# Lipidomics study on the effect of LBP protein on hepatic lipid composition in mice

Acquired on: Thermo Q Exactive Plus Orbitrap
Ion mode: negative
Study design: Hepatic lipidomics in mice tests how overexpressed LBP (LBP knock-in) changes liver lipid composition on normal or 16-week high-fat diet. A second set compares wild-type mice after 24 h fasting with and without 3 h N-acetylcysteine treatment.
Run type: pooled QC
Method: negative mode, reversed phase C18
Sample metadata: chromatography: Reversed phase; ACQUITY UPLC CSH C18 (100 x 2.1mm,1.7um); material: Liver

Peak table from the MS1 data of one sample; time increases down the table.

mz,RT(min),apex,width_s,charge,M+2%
820.5103,9.53,5.9e5,4,-,-
737.5135,9.53,5.0e5,8,-,-
687.4977,9.53,4.0e5,12,-,-
265.1476,9.53,3.8e5,7,-,-
816.5170,9.53,3.7e5,5,1,-
491.3595,9.53,1.3e5,8,-,-
439.3794,9.55,1.1e6,8,1,-
729.5276,9.55,7.6e5,5,1,-
760.5288,9.55,6.7e5,8,-,-
836.5820,9.55,3.4e5,5,-,-
1612.1504,9.57,9.0e5,7,1,-
814.5967,9.57,8.9e5,8,1,-
1025.2560,9.57,6.4e5,7,1,93
1482.0915,9.57,5.7e5,6,1,37
1457.0786,9.57,2.6e5,5,-,-
1510.1625,9.59,1.1e6,5,-,-
715.5735,9.59,6.5e5,6,-,-
1524.0981,9.59,2.5e5,8,-,-
301.2165,9.59,1.8e5,15,-,-
769.5483,9.61,5.8e5,16,-,-
294.1790,9.61,9.7e4,8,-,-
1535.1753,9.64,6.0e5,5,-,-
934.6475,9.64,4.3e5,4,-,-
866.5902,9.64,3.8e5,5,-,-
703.5512,9.64,2.8e5,8,-,-
838.5587,9.64,2.4e5,13,-,-
842.5932,9.66,1.0e6,7,1,28
582.5112,9.66,9.5e5,5,-,-
1638.1674,9.66,3.8e5,7,1,-
725.5309,9.68,1.3e6,7,-,-
804.1591,9.68,5.9e5,7,-,-
795.5534,9.68,3.4e5,8,-,-
821.5690,9.68,2.4e5,5,-,-
206.9722,9.68,2.2e5,7,-,-
249.9778,9.68,1.9e5,9,-,-
201.4007,9.70,1.0e6,7,-,-
751.5513,9.70,8.2e5,5,-,-
805.6941,9.70,4.7e5,7,-,-
1590.1667,9.73,3.4e5,7,-,-
701.5144,9.73,3.3e5,8,-,-
855.4981,9.75,1.2e6,7,-,-
844.5645,9.75,5.1e5,9,-,-
795.5744,9.77,1.5e6,7,1,-
213.9053,9.77,1.1e6,8,-,-
801.6133,9.77,2.7e5,12,-,-
827.6289,9.79,5.8e5,7,-,-
1626.1513,9.82,4.8e5,8,-,-
301.2173,9.84,1.4e6,9,-,-
301.2273,9.84,8.9e5,13,-,-
297.2433,9.86,1.8e5,9,-,-
838.5593,9.88,3.5e5,6,-,-
852.5741,9.88,3.3e5,13,-,-
1640.1845,9.92,1.4e6,8,1,53
862.5980,9.92,1.1e6,6,-,-
838.5957,9.92,4.4e5,5,-,-
1590.1670,9.94,5.8e5,8,1,43
873.6018,9.94,4.0e5,7,-,-
832.0272,9.94,3.1e5,7,-,-
207.9050,9.97,1.2e6,8,-,-
820.5601,9.97,6.9e5,9,1,72
904.5952,9.97,6.6e5,5,-,-
1684.1716,9.97,2.9e5,7,-,-
208.4008,9.97,2.4e5,5,-,-
847.5794,9.97,2.4e5,8,-,-
1643.2000,9.99,4.4e5,7,-,-
216.9967,10.01,1.3e5,11,-,-
774.5464,10.03,1.4e6,7,-,-
1502.1164,10.03,1.2e6,5,1,40
801.5667,10.03,1.1e6,5,-,-
754.5390,10.03,7.2e5,9,-,-
679.4974,10.03,2.1e5,8,-,-
853.6454,10.06,4.7e5,12,-,-
788.5470,10.06,3.8e5,5,-,-
727.5269,10.06,2.6e5,15,-,-
1484.0711,10.08,1.3e6,5,1,-
864.6151,10.13,5.9e5,11,-,-
766.9244,10.14,1.5e6,8,1,-
766.1319,10.14,9.1e5,7,-,-
303.2327,10.14,5.8e5,13,-,-
383.5214,10.14,5.2e5,5,-,-
215.1284,10.14,2.4e5,35,-,-
766.1759,10.17,1.1e6,7,2,-
840.6109,10.17,5.7e5,12,-,-
1556.0619,10.17,3.5e5,8,1,-
765.5290,10.17,2.9e5,19,-,-
762.5677,10.19,9.6e5,8,-,-
661.5057,10.19,8.3e5,4,-,-
715.4233,10.19,5.6e5,4,-,-
453.3944,10.21,1.1e6,7,-,-
866.6262,10.21,5.0e5,5,-,-
1578.1478,10.26,1.3e6,5,1,56
924.5975,10.26,9.6e5,5,1,-
214.1520,10.26,4.7e5,7,-,-
788.5814,10.26,4.0e5,10,-,-
214.1580,10.26,1.7e5,9,-,-
838.5961,10.28,1.2e6,5,1,-
757.5579,10.28,3.6e5,11,-,-
1555.1497,10.30,8.7e5,8,-,-
1543.0946,10.30,2.5e5,5,-,-
1518.0883,10.32,1.3e6,5,1,38
